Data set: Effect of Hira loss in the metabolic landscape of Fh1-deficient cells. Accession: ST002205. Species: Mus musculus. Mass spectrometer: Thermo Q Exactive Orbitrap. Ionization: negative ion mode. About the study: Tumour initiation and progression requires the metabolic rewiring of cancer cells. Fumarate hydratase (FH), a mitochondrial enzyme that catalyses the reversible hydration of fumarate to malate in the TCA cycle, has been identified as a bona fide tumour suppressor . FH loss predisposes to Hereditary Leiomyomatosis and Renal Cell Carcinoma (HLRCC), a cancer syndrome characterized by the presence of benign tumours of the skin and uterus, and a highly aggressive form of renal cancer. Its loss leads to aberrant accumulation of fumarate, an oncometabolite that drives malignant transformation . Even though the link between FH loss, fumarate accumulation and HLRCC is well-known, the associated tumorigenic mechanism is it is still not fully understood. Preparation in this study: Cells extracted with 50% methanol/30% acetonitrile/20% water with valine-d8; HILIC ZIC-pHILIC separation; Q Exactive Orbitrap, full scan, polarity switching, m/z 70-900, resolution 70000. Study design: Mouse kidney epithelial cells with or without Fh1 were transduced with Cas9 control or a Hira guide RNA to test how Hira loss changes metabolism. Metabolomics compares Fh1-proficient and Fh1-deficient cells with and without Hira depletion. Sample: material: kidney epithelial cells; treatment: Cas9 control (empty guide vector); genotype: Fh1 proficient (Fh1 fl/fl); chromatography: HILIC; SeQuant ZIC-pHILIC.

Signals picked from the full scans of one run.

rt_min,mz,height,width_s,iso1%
11.81,364.945,1.3e5,5,-
11.81,133.087,1.2e5,29,-
11.81,234.969,1.1e5,12,-
11.81,198.894,8.3e4,8,-
11.83,178.885,2.1e5,12,-
11.86,221.061,1.8e5,7,-
11.86,96.995,1.8e5,17,-
11.86,136.962,1.4e5,42,-
11.86,496.864,9.7e4,18,-
11.88,178.940,5.7e5,15,-
11.88,314.881,5.2e5,8,-
11.88,524.000,3.4e5,14,-
11.88,118.952,3.0e5,36,-
11.88,474.813,2.6e5,8,-
11.88,504.013,2.6e5,14,-
11.88,586.856,2.4e5,25,-
11.88,175.947,2.3e5,21,-
11.88,378.013,1.9e5,7,-
11.88,554.780,1.5e5,6,-
11.88,475.990,1.4e5,6,-
11.88,256.911,1.2e5,6,-
11.88,256.918,1.1e5,5,-
11.88,223.029,1.0e5,8,-
11.88,200.944,9.4e4,9,-
11.88,572.791,9.1e4,7,-
11.90,115.004,1.1e6,3,-
11.90,158.926,1.0e6,12,-
11.90,236.903,1.0e6,8,-
11.90,216.929,6.8e5,23,-
11.90,488.878,5.6e5,24,-
11.90,314.906,5.2e5,50,-
11.90,394.847,4.7e5,7,-
11.90,404.054,4.4e5,13,-
11.90,406.035,4.4e5,12,-
11.90,280.036,4.3e5,17,-
11.90,505.989,1.8e5,9,-
11.90,215.010,1.8e5,88,-
11.90,398.887,1.7e5,22,-
11.90,255.913,1.6e5,9,-
11.90,73.232,1.3e5,10,-
11.90,684.832,1.3e5,7,-
11.90,125.097,1.3e5,6,-
11.92,71.014,2.7e5,6,-
11.92,316.869,2.1e5,7,-
11.92,239.060,1.5e5,88,-
11.92,154.088,1.1e5,24,-
11.94,610.801,8.7e5,31,-
11.94,96.973,6.6e5,13,-
11.94,194.954,3.7e5,15,-
11.94,176.943,2.5e5,14,-
11.94,198.918,2.4e5,12,-
11.94,732.723,2.0e5,7,-
11.94,140.977,1.6e5,7,-
11.94,432.857,1.6e5,13,-
11.96,96.944,2.6e5,16,-
11.96,652.757,2.3e5,21,-
11.96,177.940,1.3e5,14,-
11.98,133.009,1.1e6,7,-
11.98,71.014,1.1e6,5,-
11.98,133.007,4.1e5,9,-
11.98,322.045,2.9e5,9,-
11.98,133.023,2.7e5,12,-
12.00,274.026,1.1e6,7,-
12.00,169.850,2.8e5,172,-
12.00,336.063,2.0e5,10,-
12.00,167.852,1.9e5,162,-
12.00,72.993,1.9e5,7,-
12.00,145.051,1.6e5,24,-
12.00,237.981,1.4e5,10,-
12.02,96.967,5.4e5,14,-
12.02,125.900,2.5e5,7,-
12.02,136.950,1.2e5,5,-
12.04,357.000,5.7e5,20,-
12.04,238.977,5.0e5,13,-
12.04,203.068,3.2e5,12,-
12.04,143.072,2.3e5,70,-
12.04,135.082,1.3e5,7,-
12.04,88.004,1.3e5,9,-
12.04,96.977,1.2e5,12,-
12.04,454.977,1.2e5,7,-
12.06,93.035,1.1e6,39,-
12.06,129.092,9.2e5,137,-
12.06,98.974,6.4e5,17,-
12.06,132.974,3.4e5,9,-
12.06,142.051,2.2e5,373,-
12.06,86.025,1.8e5,19,-
12.06,249.150,1.7e5,31,-
12.06,159.011,1.1e5,8,-
12.08,73.029,4.2e5,73,-
12.08,157.087,1.8e5,278,-
12.08,684.832,8.3e4,3,-
12.09,261.039,3.1e5,10,-
12.09,134.061,2.2e5,536,-
12.09,510.861,2.0e5,47,-
12.09,249.171,1.8e5,101,-
12.09,74.991,1.4e5,330,-
12.09,260.026,1.1e5,15,-
12.09,482.962,1.0e5,27,-
12.11,137.025,1.2e5,7,-
12.13,412.883,5.4e5,50,-
